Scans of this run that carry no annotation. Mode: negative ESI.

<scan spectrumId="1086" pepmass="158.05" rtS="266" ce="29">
<mz_values>158.06 157.16</mz_values>
<intensity_values>1000 273</intensity_values>
</scan>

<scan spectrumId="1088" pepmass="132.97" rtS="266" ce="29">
<mz_values>132.82 114.94 100.97 74.94 102.98 103.91 118.94 69.93 76.02 77.00 100.05 112.93</mz_values>
<intensity_values>1000 7 4 1 1 1 1 1 1 1 1 1</intensity_values>
</scan>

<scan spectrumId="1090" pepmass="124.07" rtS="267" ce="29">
<mz_values>123.86 61.64 79.67 90.67 96.89 105.00 59.53 80.96</mz_values>
<intensity_values>1000 832 679 121 42 33 32 29</intensity_values>
</scan>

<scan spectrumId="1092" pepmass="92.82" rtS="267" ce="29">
<mz_values>92.70 91.77</mz_values>
<intensity_values>1000 94</intensity_values>
</scan>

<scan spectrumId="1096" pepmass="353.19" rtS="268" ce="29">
<mz_values>124.81 195.01 309.15 136.93 194.27 310.18 196.07 291.06 335.28 251.99 125.91 221.16 193.06 153.00 151.00 251.03 203.13 177.21</mz_values>
<intensity_values>1000 833 794 156 146 131 114 111 110 106 100 94 77 68 60 48 46 42</intensity_values>
</scan>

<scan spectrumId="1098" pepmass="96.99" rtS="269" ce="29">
<mz_values>96.84 52.68 51.95</mz_values>
<intensity_values>1000 31 4</intensity_values>
</scan>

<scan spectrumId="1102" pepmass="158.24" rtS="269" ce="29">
<mz_values>158.12 112.94</mz_values>
<intensity_values>1000 6</intensity_values>
</scan>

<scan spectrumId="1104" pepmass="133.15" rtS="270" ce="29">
<mz_values>132.83 114.89</mz_values>
<intensity_values>1000 9</intensity_values>
</scan>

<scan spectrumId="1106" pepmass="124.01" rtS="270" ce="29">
<mz_values>123.82 61.76 79.71 104.89 59.84 90.70 91.73 78.63 96.90 107.96</mz_values>
<intensity_values>1000 694 491 112 102 100 58 39 37 15</intensity_values>
</scan>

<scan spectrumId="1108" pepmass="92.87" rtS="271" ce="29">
<mz_values>92.78 72.97 90.93</mz_values>
<intensity_values>1000 3 2</intensity_values>
</scan>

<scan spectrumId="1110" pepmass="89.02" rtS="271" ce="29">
<mz_values>88.77 87.88</mz_values>
<intensity_values>1000 274</intensity_values>
</scan>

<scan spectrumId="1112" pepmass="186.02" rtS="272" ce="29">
<mz_values>166.84 124.84 167.94 146.86 186.03 140.91 147.96 123.84 165.73 92.81 91.86 115.91 90.82 122.99 168.93 145.94 154.91 116.96</mz_values>
<intensity_values>1000 460 429 375 344 344 334 308 277 246 234 181 142 129 126 113 109 105</intensity_values>
</scan>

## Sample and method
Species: Nicotiana tabacum
Run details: strain: White Burley; material: leaf; method: LC-MS negative ion mode, Thermo LTQ
Data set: M-CMV infected Nicotiana tabacum
Accession: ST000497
